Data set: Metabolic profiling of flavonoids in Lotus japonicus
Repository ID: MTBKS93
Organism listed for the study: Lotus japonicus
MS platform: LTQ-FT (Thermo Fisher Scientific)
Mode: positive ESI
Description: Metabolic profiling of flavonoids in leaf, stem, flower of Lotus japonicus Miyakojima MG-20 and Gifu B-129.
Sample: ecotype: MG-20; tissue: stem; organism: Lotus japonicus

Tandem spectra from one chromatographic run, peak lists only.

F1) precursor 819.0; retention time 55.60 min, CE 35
strong (>30%): 440.0 442.0
medium (5-30%): 242.1 244.2 343.9 346.0 348.0 438.0 439.3 441.0 443.0 444.0 457.5 534.0 535.9 619.1 621.0
weak (<5%): 347.4 456.8 458.7 459.6 531.9 534.9 537.0 538.0 722.8

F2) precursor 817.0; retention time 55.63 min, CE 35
strong (>30%): 438.0 440.0 442.0
medium (5-30%): 242.1 344.0 346.0 348.0 439.0 441.0 457.6 531.9 534.0 536.1 619.0
weak (<5%): 244.2 443.0 444.1 455.6 458.5 533.3 534.9 617.0 621.1

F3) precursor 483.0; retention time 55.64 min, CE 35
strong (>30%): 440.1 441.9
medium (5-30%): 441.0 443.0 457.5 459.7
weak (<5%): 458.8

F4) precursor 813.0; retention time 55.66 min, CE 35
strong (>30%): 438.0 440.0 737.4
medium (5-30%): 344.1 346.0 439.2 531.9 617.4 680.4 681.5 736.8 738.1 802.3 803.0
weak (<5%): 242.1 244.2 342.0 345.2 455.6 456.3 534.0 616.8 618.9 666.4 667.1 672.5 723.2 788.6 789.3 789.9 793.3 795.6 803.6

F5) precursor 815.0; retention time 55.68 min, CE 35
strong (>30%): 438.0 440.0
medium (5-30%): 242.1 343.9 345.9 439.0 441.0 441.9 455.6 532.0 534.0 617.0
weak (<5%): 342.0 344.9 457.6 533.0 534.9 619.0

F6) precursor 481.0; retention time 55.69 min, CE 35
strong (>30%): 439.9
medium (5-30%): 439.1 440.9 457.5
weak (<5%): 437.9

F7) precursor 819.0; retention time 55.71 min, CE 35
strong (>30%): 439.9 442.0
medium (5-30%): 242.0 346.0 348.0 438.0 441.2 443.0 444.0 457.6 534.0 536.0 619.1
weak (<5%): 244.1 344.0 456.9 458.6 459.6 532.0 535.1 537.1 621.2 722.8

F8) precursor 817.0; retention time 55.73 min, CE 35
strong (>30%): 437.9 440.0 442.0
medium (5-30%): 242.3 344.1 346.0 348.1 438.9 441.0 457.1 532.0 533.9 619.2
weak (<5%): 244.1 342.1 343.4 345.1 346.9 443.1 444.0 455.4 457.8 459.6 534.9 535.9 617.1 621.0

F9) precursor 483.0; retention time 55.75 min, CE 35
strong (>30%): 440.1 441.9
medium (5-30%): 441.1 442.9 457.5 459.5

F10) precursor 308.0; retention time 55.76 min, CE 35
strong (>30%): 201.9 244.0 265.9 279.9
medium (5-30%): 175.2 208.1 209.2 245.0 266.9 281.0
weak (<5%): 180.1 203.0 215.9 223.1 245.9

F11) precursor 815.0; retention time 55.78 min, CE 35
strong (>30%): 437.9 440.0
medium (5-30%): 242.1 344.0 346.0 439.0 441.1 442.0 455.7 457.4 531.9 534.0 617.1 619.2
weak (<5%): 244.2 342.1 345.0 348.1 535.2

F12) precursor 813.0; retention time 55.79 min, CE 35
strong (>30%): 437.9 440.1 737.0
medium (5-30%): 242.1 344.0 346.0 439.1 455.3 532.0 533.9 617.1 680.7 723.2 794.6 802.6
weak (<5%): 308.2 342.0 345.1 457.5 533.1 619.0 737.9 788.5 803.4

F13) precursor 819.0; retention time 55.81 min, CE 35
strong (>30%): 439.9 441.9
medium (5-30%): 242.1 244.1 345.9 348.0 438.0 438.9 441.1 442.9 443.9 457.6 459.9 533.9 535.4 536.2 621.1 722.9
weak (<5%): 342.1 344.0 346.9 348.9 459.1 461.5 532.2 537.1 619.1

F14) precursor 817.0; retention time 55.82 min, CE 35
strong (>30%): 438.0 440.0 441.9
medium (5-30%): 242.2 244.1 344.0 346.1 348.0 439.2 441.0 534.0 536.0 619.2
weak (<5%): 347.2 443.1 444.1 455.6 457.0 457.7 459.7 531.9 617.1 620.1 621.1

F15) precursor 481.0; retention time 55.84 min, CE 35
strong (>30%): 440.0
medium (5-30%): 438.0 439.2 441.0 457.5
weak (<5%): 456.4

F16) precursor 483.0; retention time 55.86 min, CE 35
strong (>30%): 440.0 440.9 441.9
medium (5-30%): 442.9 457.5 459.6
weak (<5%): 458.8

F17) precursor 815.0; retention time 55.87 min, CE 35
strong (>30%): 438.0 440.0
medium (5-30%): 242.2 344.0 346.0 439.1 441.0 442.0 457.6 532.0 534.0 617.1
weak (<5%): 244.1 342.1 345.0 348.0 454.9 455.6 456.7 532.9 534.9 619.1 720.7

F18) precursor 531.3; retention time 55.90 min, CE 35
strong (>30%): 297.1
medium (5-30%): 233.2 295.2 298.1 314.8
weak (<5%): 219.2 234.2

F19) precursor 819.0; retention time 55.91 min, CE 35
strong (>30%): 440.0 442.0
medium (5-30%): 242.2 244.0 344.0 346.0 348.0 438.0 439.2 441.0 443.0 444.0 457.5 459.6 533.9 536.0 619.1 621.1
weak (<5%): 347.0 531.9 535.0 722.8

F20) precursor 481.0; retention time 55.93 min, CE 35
strong (>30%): 440.0
medium (5-30%): 438.0 439.2 441.0 457.6
weak (<5%): 457.0

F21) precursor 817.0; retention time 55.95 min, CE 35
strong (>30%): 438.0 440.0 442.0
medium (5-30%): 242.2 344.1 346.0 348.0 439.0 440.9 444.1 532.0 534.0 536.1 619.2
weak (<5%): 244.2 443.0 455.6 457.7 533.3 535.0 617.0 620.2 621.1

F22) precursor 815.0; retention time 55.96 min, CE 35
strong (>30%): 438.0 440.0
medium (5-30%): 242.1 342.0 344.0 346.1 348.1 439.2 441.0 441.9 455.7 457.6 532.0 534.0 617.1
weak (<5%): 244.0 259.9 345.0 533.0 535.1 535.9 618.4 619.2 621.3

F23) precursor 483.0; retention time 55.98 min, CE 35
strong (>30%): 440.0 441.1 442.0
medium (5-30%): 443.1 457.5 459.3

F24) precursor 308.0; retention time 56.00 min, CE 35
strong (>30%): 201.9 244.1 265.9 280.0
medium (5-30%): 175.0 208.2 209.1 245.1 266.9 281.1
weak (<5%): 180.0 202.9 210.2 216.2 223.1 237.9 246.2 267.9

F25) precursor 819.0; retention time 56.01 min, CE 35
strong (>30%): 440.0 441.9
medium (5-30%): 242.2 343.9 345.8 348.0 438.0 439.3 441.0 443.0 444.0 533.9 535.9 619.0
weak (<5%): 244.2 347.0 455.5 457.5 458.5 459.5 531.9 534.9 537.0 538.0 621.2 722.8

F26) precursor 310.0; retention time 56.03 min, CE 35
strong (>30%): 244.1 246.1 268.0 282.0
medium (5-30%): 174.9 177.0 202.0 204.0 208.1 209.1 210.2 245.1 247.1 266.0 267.2 268.9 280.0 281.0 283.1
weak (<5%): 180.2 197.0 203.0 205.0 211.1 235.2 240.0 253.1 255.3 293.1

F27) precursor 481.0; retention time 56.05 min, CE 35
strong (>30%): 440.0
medium (5-30%): 438.0 439.3 441.0 457.5
weak (<5%): 456.7

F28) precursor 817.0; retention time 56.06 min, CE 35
strong (>30%): 438.0 440.0
medium (5-30%): 242.2 344.1 346.1 439.2 441.0 442.0 457.6 532.0 534.0 619.1
weak (<5%): 244.2 342.1 347.1 348.1 443.1 455.6 534.9 535.9 617.1

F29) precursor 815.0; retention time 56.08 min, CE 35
strong (>30%): 437.9 440.0
medium (5-30%): 242.0 343.9 346.0 438.9 440.9 442.0 532.0 534.0 617.0 619.2
weak (<5%): 244.1 260.1 342.0 345.2 348.1 455.8 457.1 457.8 459.3 533.0 534.9 535.8

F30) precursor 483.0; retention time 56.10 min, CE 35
strong (>30%): 440.0 441.9
medium (5-30%): 441.0 442.9 457.5 459.6
weak (<5%): 458.7

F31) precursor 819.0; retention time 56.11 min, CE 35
strong (>30%): 440.0 442.0
medium (5-30%): 242.2 244.1 344.0 345.9 347.9 438.0 439.1 441.2 443.0 444.0 457.6 533.9 536.0 619.2
weak (<5%): 459.7 532.0 535.2 620.1 621.1 722.9

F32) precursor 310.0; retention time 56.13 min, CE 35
strong (>30%): 244.1 246.1 268.0 282.0
medium (5-30%): 177.1 202.0 203.0 204.0 208.1 209.2 239.9 245.1 247.1 267.1 269.1 281.0 283.1
weak (<5%): 175.1 180.1 197.1 205.0 210.2 211.1 216.0 225.1 235.1 253.2 255.2 280.1 293.0

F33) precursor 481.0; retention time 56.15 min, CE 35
strong (>30%): 440.0
medium (5-30%): 438.0 439.0 441.0 457.6

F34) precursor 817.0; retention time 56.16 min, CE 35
strong (>30%): 437.9 440.0 442.0
medium (5-30%): 242.1 344.0 346.0 347.9 439.1 441.0 457.5 532.0 534.0 619.1
weak (<5%): 244.2 342.0 345.3 346.9 443.1 444.1 455.5 535.0 535.9 617.0 621.2

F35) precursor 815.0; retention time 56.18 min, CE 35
strong (>30%): 438.0 440.0
medium (5-30%): 242.1 344.0 346.0 439.2 441.0 442.1 455.5 457.4 531.9 534.0 617.0 619.2
weak (<5%): 244.2 342.1 345.1 348.0 533.1 536.0 618.3 621.2

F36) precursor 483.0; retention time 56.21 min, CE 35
strong (>30%): 440.0 440.9 441.9
medium (5-30%): 443.0 459.6
weak (<5%): 457.0 457.9 458.9

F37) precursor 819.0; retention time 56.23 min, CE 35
strong (>30%): 439.9 442.0
medium (5-30%): 242.2 344.0 346.1 348.0 437.9 441.0 443.0 444.0 457.5 533.9 535.9
weak (<5%): 244.3 345.3 350.0 459.6 532.0 534.9 537.1 619.1 620.2 621.0 722.9

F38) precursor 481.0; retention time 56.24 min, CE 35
strong (>30%): 438.2 440.1
medium (5-30%): 439.3 441.0 455.6 457.5

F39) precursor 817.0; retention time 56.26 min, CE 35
strong (>30%): 438.0 439.9 442.0
medium (5-30%): 242.0 343.9 346.0 348.0 438.9 440.9 531.9 533.9 535.9 618.9
weak (<5%): 244.1 342.2 404.0 443.0 444.1 457.6 459.5 535.0 617.2 620.1

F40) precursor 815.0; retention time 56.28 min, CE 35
strong (>30%): 438.0 440.0
medium (5-30%): 242.1 344.0 346.0 439.0 441.0 442.0 455.7 457.4 531.9 534.0 619.1
weak (<5%): 244.1 342.1 343.2 345.1 348.1 533.1 535.1 536.0 617.0 617.9
